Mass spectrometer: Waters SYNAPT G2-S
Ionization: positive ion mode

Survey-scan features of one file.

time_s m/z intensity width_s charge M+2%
462 245.117 2.2e2 28 - -
462 317.135 2.2e2 24 - -
462 245.102 2.1e2 24 - -
462 105.033 1.9e2 39 - -
462 141.090 1.8e2 51 - -
462 125.966 1.7e2 75 - -
466 300.326 4.7e2 28 - -
466 293.172 4.1e2 31 - -
466 102.954 4.1e2 92 - -
466 174.126 2.9e2 20 - -
466 119.089 2.2e2 51 - -
466 233.078 1.6e2 28 - -
466 367.209 1.5e2 56 - -
466 309.140 1.3e2 31 - -
470 282.279 8.6e2 13 - -
470 133.975 3.7e2 64 - -
470 215.890 2.4e2 83 - -
470 313.071 1.9e2 39 - -
470 146.979 1.3e2 68 - -
474 329.210 4.5e2 16 - -
474 116.973 3.2e2 75 - -
474 134.068 2.9e2 28 - -
474 240.233 1.9e2 48 - -
474 101.011 1.6e2 28 - -
474 210.193 1.6e2 39 - -
478 329.228 9.1e2 28 - -
478 313.081 3.2e2 47 - -
482 174.128 5.9e2 16 - -
482 413.263 4.2e2 64 - -
482 167.987 2.5e2 80 - -
482 337.240 1.4e2 33 - -
482 311.161 1.2e2 31 - -
487 307.188 6.1e2 20 - -
487 286.310 4.6e2 24 - -
487 243.884 2.8e2 72 - -
487 236.170 2.3e2 67 - -
490 143.959 4.9e2 28 - -
490 309.206 1.7e2 31 - -
490 231.146 1.3e2 28 - -
490 144.081 1.0e2 31 - -
493 138.980 2.7e2 75 - -
493 218.109 2.1e2 32 - -
493 156.042 2.0e2 28 - -
493 135.970 1.9e2 100 - -
493 157.084 1.5e2 32 - -
493 140.985 1.3e2 35 - -
498 125.972 2.5e2 75 - -
498 195.121 1.4e2 64 - -
498 224.209 1.3e2 31 - -
502 174.090 4.5e2 95 - -
502 100.014 3.7e2 28 - -
502 145.955 2.6e2 47 - -
502 118.975 1.9e2 28 - -
502 121.040 1.8e2 41 - -
502 335.057 1.7e2 62 - -
502 239.088 1.7e2 44 - -
502 319.222 1.5e2 52 - -
502 248.132 1.1e2 28 - -
506 334.065 4.7e2 120 - -
506 152.022 1.9e2 47 - -
506 130.065 1.6e2 36 - -
506 315.156 1.3e2 28 - -
510 263.198 6.6e2 16 - -
510 126.960 5.5e2 80 - -
510 165.991 4.9e2 62 - -
510 220.113 2.6e2 52 - -
510 142.992 2.3e2 59 - -
514 282.279 7.8e2 20 - -
514 215.088 2.4e2 47 - -
514 167.056 2.3e2 83 - -
514 152.072 2.2e2 39 - -
514 137.072 1.2e2 24 - -
518 133.064 9.6e2 96 - -
518 187.126 6.6e2 176 - -
518 335.218 6.4e2 31 - -
518 213.111 5.3e2 33 - -
518 105.034 5.0e2 20 - -
518 236.165 3.2e2 28 - -
518 100.076 2.0e2 36 - -
518 161.095 1.5e2 28 - -
521 149.023 9.1e2 20 - -
521 385.178 5.9e2 20 - -
521 395.239 4.1e2 15 - -
521 473.306 3.7e2 20 - -
521 329.207 3.3e2 44 - -
521 317.124 2.9e2 56 - -
521 137.964 2.3e2 96 - -
521 335.221 1.8e2 47 - -
521 162.964 1.6e2 56 - -
521 193.131 1.2e2 44 - -
526 277.213 6.0e2 16 - -
526 143.960 3.7e2 36 - -
526 261.129 3.3e2 151 - -
526 141.065 3.1e2 24 - -
526 163.096 2.5e2 56 - -
526 134.070 2.2e2 51 - -
526 248.136 2.0e2 87 - -
529 317.117 8.2e2 28 - -
529 100.510 7.9e2 92 - -
529 165.114 2.4e2 31 - -
529 157.083 1.7e2 36 - -
534 156.042 1.9e2 24 - -
537 261.111 3.0e2 33 - -
537 271.153 2.4e2 36 - -
537 243.120 2.3e2 108 - -
537 125.070 2.2e2 52 - -
537 335.062 2.1e2 39 - -
537 323.124 1.6e2 28 - -
542 283.223 9.7e2 15 - -
542 313.212 7.8e2 12 - -
542 228.232 5.5e2 23 - -
542 210.158 2.5e2 78 - -
542 551.432 2.1e2 23 - -
542 238.225 2.0e2 39 - -
542 300.161 1.7e2 36 - -
546 282.278 8.9e2 20 - -
546 291.230 4.0e2 36 - -
546 550.430 3.6e2 33 - -
546 110.072 2.4e2 64 - -
546 242.847 1.9e2 91 - -
546 161.097 1.5e2 69 - -
549 311.219 5.0e2 28 - -
549 152.022 2.0e2 20 - -
554 144.081 2.6e2 107 - -
554 399.214 2.4e2 16 - -
554 221.075 1.6e2 64 - -
554 149.083 1.5e2 67 - -
557 350.253 1.8e2 28 - -
557 155.154 1.8e2 36 - -
562 429.316 6.0e2 23 - -
562 443.332 5.9e2 28 - -
562 357.239 3.9e2 20 - -
562 337.108 2.6e2 52 - -
562 273.184 1.4e2 52 - -
562 398.242 1.4e2 23 - -
562 104.071 1.4e2 36 - -
562 335.118 1.1e2 47 - -
565 399.308 6.9e2 28 - -
565 111.092 2.6e2 70 - -
565 220.145 1.5e2 21 - -
565 139.123 1.2e2 44 - -
570 371.254 8.2e2 20 - -
570 327.229 6.4e2 20 - -
570 251.162 2.3e2 157 - -
570 285.204 2.1e2 23 - -
570 291.156 2.0e2 28 - -
570 473.345 1.3e2 36 - -
573 184.889 7.9e2 151 - -
573 427.302 2.7e2 28 - -
573 174.088 2.4e2 16 - -
573 247.168 1.7e2 23 - -
573 157.080 1.6e2 24 - -
577 301.075 5.1e2 109 - -
577 273.094 4.0e2 59 - -
577 235.128 2.9e2 47 - -
577 233.077 2.1e2 124 - -
577 346.789 1.5e2 31 - -
581 315.177 3.8e2 60 - -
581 137.107 2.6e2 139 - -
581 159.019 1.9e2 204 - -
581 121.039 1.8e2 59 - -
581 289.126 1.8e2 54 - -
581 239.089 1.7e2 34 - -
581 231.138 1.3e2 34 - -
581 258.821 1.3e2 67 - -
581 114.091 1.3e2 31 - -
585 282.221 7.4e2 16 - -
585 271.152 3.5e2 45 - -
585 301.161 2.8e2 86 - -
585 225.043 2.6e2 37 - -
585 285.131 1.9e2 44 - -
585 111.080 1.3e2 31 - -
590 216.836 4.3e2 21 - -
590 231.145 4.2e2 80 - -
590 136.048 2.3e2 140 - -
590 163.097 1.8e2 53 - -
590 178.122 1.8e2 31 - -
590 179.109 1.5e2 28 - -
593 166.084 3.8e2 72 - -
593 284.812 2.0e2 30 - -
593 248.134 1.9e2 57 - -
593 362.920 1.9e2 31 - -
593 137.071 1.7e2 28 - -
593 246.117 1.5e2 36 - -
593 449.201 1.4e2 34 - -
598 413.322 6.4e2 22 - -
598 200.863 4.9e2 57 - -
598 245.103 4.3e2 84 - -
598 213.110 4.0e2 131 - -
598 261.131 3.8e2 60 - -
598 457.347 2.3e2 57 - -
598 182.058 1.8e2 53 - -
598 234.894 1.5e2 27 - -
598 293.173 1.4e2 28 - -
598 472.812 1.1e2 22 - -
598 420.886 1.1e2 22 - -
601 109.076 2.6e2 21 - -
601 313.232 2.5e2 84 - -
601 187.092 2.2e2 48 - -
601 291.153 2.1e2 48 - -
601 152.023 1.8e2 37 - -
601 156.011 1.1e2 23 - -
601 133.077 1.0e2 29 - -
604 361.145 3.9e2 96 - -
604 171.099 3.3e2 111 - -
604 224.028 2.9e2 21 - -
604 189.113 1.5e2 25 - -
604 359.104 1.2e2 29 - -
608 252.875 3.1e2 29 - -
608 261.108 2.7e2 21 - -
608 247.118 1.3e2 14 - -
608 307.049 9.5e1 21 - -
611 311.124 7.5e2 24 - -
611 268.847 2.4e2 77 - -
611 550.630 2.2e2 34 - -
611 320.863 1.9e2 122 - -
611 156.042 1.8e2 29 - -
611 140.068 1.7e2 29 - -
611 108.081 1.4e2 40 - -
613 311.126 8.5e2 25 - -
613 227.124 3.0e2 14 - -
613 355.283 2.0e2 62 - -
613 153.091 1.7e2 22 - -
613 274.170 1.6e2 34 - -
613 277.143 1.4e2 32 - -
613 139.098 1.3e2 24 - -
614 327.100 5.1e2 10 - -
614 158.096 3.7e2 55 - -
614 308.154 2.4e2 40 - -
618 201.074 2.8e2 62 - -
618 305.156 1.8e2 81 - -
618 343.130 1.4e2 23 - -
618 156.098 1.3e2 21 - -
622 273.166 7.8e2 99 - -
622 271.187 3.3e2 72 - -
622 310.910 2.0e2 25 - -
622 216.127 1.9e2 37 - -
622 157.081 1.6e2 18 - -
622 294.938 1.6e2 62 - -
622 149.107 1.5e2 34 - -
622 273.184 1.4e2 18 - -
626 313.085 5.3e2 25 - -
626 125.986 4.0e2 56 - -
626 462.859 3.0e2 29 - -
626 268.851 2.1e2 80 - -
626 283.283 2.0e2 23 - -
626 268.265 2.0e2 44 - -
626 269.134 1.4e2 29 - -
630 326.377 2.4e2 137 - -
630 640.817 2.4e2 16 - -
630 332.332 2.4e2 30 - -
630 335.061 2.0e2 37 - -
630 167.080 1.8e2 75 - -
630 724.782 1.1e2 37 - -
630 195.102 9.8e1 22 - -
635 224.209 1.7e2 33 - -
635 237.114 1.3e2 30 - -
638 165.113 2.8e2 51 - -
638 130.065 2.3e2 64 - -
638 238.225 1.9e2 67 - -
638 362.921 1.8e2 30 - -
638 234.894 1.7e2 61 - -
638 354.287 1.7e2 55 - -
638 598.837 1.4e2 22 - -
641 429.242 2.6e2 63 - -
641 498.897 2.0e2 27 - -
641 153.068 1.9e2 22 - -
641 333.091 1.5e2 38 - -
641 209.080 1.4e2 25 - -
641 127.086 1.0e2 28 - -
645 273.147 2.8e2 18 - -
645 405.172 2.3e2 95 - -
645 156.012 1.9e2 151 - -
645 295.190 1.2e2 29 - -
648 227.127 2.7e2 59 - -
648 176.118 2.4e2 40 - -
648 375.215 2.4e2 51 - -
648 161.097 1.8e2 29 - -
648 152.118 1.7e2 22 - -
648 429.317 1.2e2 18 - -
653 235.129 4.1e2 82 - -
653 125.107 3.6e2 115 - -
653 582.861 2.5e2 63 - -
653 177.090 2.3e2 18 - -
653 253.142 2.3e2 67 - -
653 431.194 1.4e2 77 - -
653 267.158 1.3e2 25 - -
656 338.341 4.7e2 15 - -
656 361.147 2.5e2 43 - -
656 285.075 2.3e2 98 - -
656 436.859 1.9e2 65 - -
656 337.109 1.5e2 29 - -
656 313.234 1.3e2 29 - -
657 245.112 4.8e2 36 - -
657 251.237 4.6e2 157 - -
657 132.062 4.4e2 131 - -
657 237.184 3.4e2 36 - -
657 360.242 3.2e2 81 - -
657 430.907 2.9e2 32 - -
657 166.084 2.3e2 92 - -
657 352.897 2.3e2 104 - -
657 265.251 2.2e2 63 - -
657 285.204 1.7e2 17 - -
657 248.871 1.7e2 21 - -
659 185.114 1.2e2 37 - -
660 215.125 8.1e2 124 - -
660 123.092 4.6e2 56 - -
660 650.849 1.8e2 43 - -
660 259.114 1.7e2 21 - -
660 141.091 1.6e2 117 - -
660 136.022 1.5e2 34 - -
660 151.086 1.5e2 18 - -
660 250.867 1.2e2 29 - -
663 240.231 4.8e2 73 - -
663 582.404 4.0e2 13 - -
663 336.836 2.2e2 36 - -
663 103.075 2.0e2 29 - -
663 147.092 1.5e2 40 - -
663 177.114 1.4e2 26 - -
666 457.267 4.7e2 25 - -
666 162.102 2.3e2 51 - -
666 598.831 1.4e2 29 - -
670 349.036 7.2e2 43 - -
670 550.624 2.0e2 67 - -
670 152.021 1.7e2 84 - -
670 161.096 1.7e2 86 - -
670 139.086 1.5e2 18 - -
670 293.135 1.5e2 15 - -
670 189.114 1.1e2 18 - -
674 446.885 4.0e2 105 - -
674 666.817 2.4e2 31 - -
674 201.070 2.1e2 28 - -
674 237.113 2.0e2 28 - -
674 297.240 1.8e2 32 - -
674 376.217 1.6e2 30 - -
674 530.846 1.3e2 27 - -
678 611.424 3.4e2 11 - -
678 199.182 3.3e2 19 - -
678 323.124 2.5e2 40 - -
678 405.170 1.9e2 31 - -
678 231.119 1.9e2 34 - -
678 378.906 1.5e2 24 - -
678 281.084 1.3e2 23 - -
682 245.103 6.2e2 28 - -
682 236.169 3.4e2 36 - -
682 247.118 2.9e2 43 - -
682 187.094 2.5e2 54 - -
682 247.166 1.9e2 92 - -
682 294.937 1.5e2 30 - -
682 802.795 1.1e2 35 - -
685 243.120 2.6e2 120 - -
685 300.165 2.1e2 23 - -
685 224.209 1.9e2 20 - -
685 174.091 1.4e2 26 - -
685 141.065 1.1e2 36 - -
685 401.144 1.1e2 22 - -
690 307.151 9.0e2 196 - -
690 223.206 6.2e2 230 - -
690 174.082 2.2e2 44 - -
690 238.225 2.1e2 41 - -
690 152.119 1.9e2 32 - -
690 189.050 1.8e2 27 - -
690 384.843 1.1e2 28 - -
693 245.100 4.9e2 116 - -
693 106.950 4.8e2 61 - -
693 229.086 3.6e2 20 - -
693 291.154 2.1e2 59 - -
693 168.112 2.0e2 32 - -
693 140.068 2.0e2 19 - -
693 333.092 1.2e2 32 - -
696 235.131 4.0e2 80 - -
696 225.043 2.9e2 86 - -
696 343.296 1.9e2 43 - -
696 335.126 1.8e2 36 - -
696 150.127 1.8e2 75 - -
696 349.027 1.2e2 14 - -
696 702.863 1.1e2 39 - -
697 232.896 3.5e2 74 - -
697 337.105 3.2e2 24 - -
697 150.103 3.0e2 38 - -
697 331.209 2.7e2 50 - -
702 245.114 8.4e2 38 - -
702 273.185 3.4e2 17 - -
702 146.981 3.3e2 23 - -
702 462.864 2.2e2 28 - -
702 149.107 1.9e2 68 - -
702 258.279 1.8e2 41 - -
702 179.107 1.2e2 17 - -
704 137.071 1.4e2 24 - -
706 122.096 4.3e2 42 - -
706 327.074 2.9e2 22 - -
706 236.172 2.6e2 31 - -
706 175.132 2.1e2 51 - -
706 135.004 2.0e2 86 - -
706 498.900 1.9e2 80 - -
706 277.179 1.9e2 50 - -
706 718.834 1.7e2 65 - -
706 329.191 1.5e2 36 - -
706 457.274 1.5e2 31 - -
706 190.911 1.3e2 65 - -
